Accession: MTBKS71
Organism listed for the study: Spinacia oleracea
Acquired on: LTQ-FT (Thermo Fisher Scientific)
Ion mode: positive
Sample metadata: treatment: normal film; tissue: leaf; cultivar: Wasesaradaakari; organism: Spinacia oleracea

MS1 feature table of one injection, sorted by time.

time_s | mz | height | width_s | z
1266 | 552.854 | 2.1e4 | 14 | -
1266 | 670.293 | 1.9e4 | 8 | -
1266 | 1273.314 | 1.7e4 | 12 | -
1266 | 591.172 | 1.6e4 | 8 | -
1266 | 460.714 | 1.5e4 | 14 | -
1266 | 1120.733 | 1.2e4 | 24 | -
1266 | 833.236 | 8.6e3 | 18 | -
1268 | 642.240 | 2.6e4 | 10 | -
1268 | 445.135 | 2.1e4 | 10 | -
1268 | 413.108 | 2.0e4 | 10 | -
1268 | 1123.683 | 1.5e4 | 26 | 1
1268 | 469.355 | 1.4e4 | 26 | -
1268 | 309.998 | 1.4e4 | 30 | -
1268 | 308.001 | 1.2e4 | 27 | -
1268 | 541.282 | 1.0e4 | 49 | -
1268 | 950.332 | 9.0e3 | 39 | -
1270 | 786.283 | 1.7e4 | 8 | -
1270 | 1139.657 | 1.1e4 | 20 | 1
1270 | 817.425 | 9.3e3 | 12 | -
1270 | 607.190 | 8.8e3 | 10 | -
1270 | 589.192 | 8.6e3 | 10 | -
1272 | 668.278 | 3.2e4 | 10 | 1
1272 | 965.260 | 1.8e4 | 8 | -
1272 | 743.207 | 1.4e4 | 18 | -
1272 | 681.357 | 1.1e4 | 18 | -
1273 | 817.226 | 1.0e4 | 20 | -
1275 | 614.290 | 2.1e4 | 34 | -
1275 | 484.186 | 1.2e4 | 10 | -
1275 | 591.172 | 1.1e4 | 8 | -
1275 | 519.244 | 9.8e3 | 12 | -
1277 | 743.117 | 1.2e4 | 8 | -
1277 | 308.001 | 1.1e4 | 14 | -
1279 | 769.278 | 1.5e4 | 10 | -
1279 | 639.298 | 1.3e4 | 12 | 3
1279 | 266.233 | 8.6e3 | 41 | -
1281 | 905.336 | 2.7e4 | 12 | 1
1281 | 593.245 | 2.6e4 | 10 | 1
1281 | 610.141 | 2.1e4 | 12 | 1
1283 | 519.208 | 3.3e4 | 12 | 1
1283 | 958.444 | 2.8e4 | 14 | 2
1283 | 698.288 | 2.7e4 | 12 | -
1283 | 646.171 | 8.9e3 | 14 | -
1285 | 443.119 | 1.7e4 | 8 | -
1285 | 394.904 | 1.3e4 | 53 | -
1285 | 425.275 | 1.2e4 | 16 | -
1285 | 647.219 | 9.1e3 | 10 | -
1287 | 471.151 | 1.9e4 | 8 | -
1287 | 1231.304 | 1.6e4 | 10 | -
1287 | 493.192 | 1.5e4 | 8 | -
1287 | 803.205 | 1.3e4 | 8 | -
1287 | 502.596 | 1.1e4 | 16 | -
1289 | 1009.285 | 3.0e4 | 8 | 1
1289 | 483.208 | 1.3e4 | 10 | -
1289 | 394.907 | 1.1e4 | 29 | -
1289 | 502.608 | 1.1e4 | 33 | -
1289 | 847.230 | 9.6e3 | 8 | -
1289 | 309.998 | 9.6e3 | 12 | -
1291 | 540.947 | 2.6e4 | 40 | -
1291 | 308.001 | 1.1e4 | 29 | -
1293 | 312.125 | 9.1e3 | 16 | -
1293 | 608.199 | 8.8e3 | 14 | -
1295 | 656.220 | 1.9e4 | 10 | -
1295 | 840.258 | 1.4e4 | 8 | -
1295 | 591.172 | 1.4e4 | 14 | -
1295 | 621.183 | 1.2e4 | 8 | -
1297 | 425.093 | 3.1e4 | 10 | -
1297 | 666.262 | 3.0e4 | 10 | 1
1297 | 509.094 | 2.9e4 | 10 | -
1297 | 631.225 | 2.8e4 | 10 | -
1297 | 381.036 | 1.0e4 | 58 | -
1297 | 833.217 | 1.0e4 | 8 | -
1299 | 501.161 | 1.9e4 | 13 | -
1299 | 1303.323 | 1.5e4 | 12 | 1
1299 | 425.265 | 1.2e4 | 17 | -
1299 | 921.379 | 1.0e4 | 16 | -
1299 | 649.220 | 8.7e3 | 21 | -
1301 | 765.225 | 3.1e4 | 10 | -
1301 | 655.200 | 1.5e4 | 13 | -
1303 | 789.796 | 1.3e4 | 23 | -
1303 | 614.298 | 9.6e3 | 13 | -
1306 | 311.754 | 2.9e4 | 9 | -
1306 | 311.758 | 2.4e4 | 9 | -
1306 | 467.633 | 2.0e4 | 9 | -
1306 | 803.206 | 2.0e4 | 9 | -
1306 | 394.896 | 1.2e4 | 15 | -
1306 | 936.175 | 1.2e4 | 9 | -
1306 | 855.332 | 1.0e4 | 18 | -
1306 | 249.206 | 9.1e3 | 44 | -
1308 | 789.778 | 2.0e4 | 15 | -
1308 | 1036.333 | 8.7e3 | 17 | -
1310 | 691.061 | 2.7e4 | 35 | -
1310 | 614.279 | 2.3e4 | 15 | -
1310 | 552.852 | 1.8e4 | 34 | -
1310 | 469.354 | 1.2e4 | 31 | -
1310 | 394.899 | 1.2e4 | 15 | -
1310 | 460.712 | 1.2e4 | 18 | -
1312 | 785.252 | 2.9e4 | 8 | 1
1312 | 542.209 | 2.6e4 | 8 | -
1312 | 425.093 | 1.9e4 | 8 | -
1312 | 591.172 | 1.4e4 | 10 | -
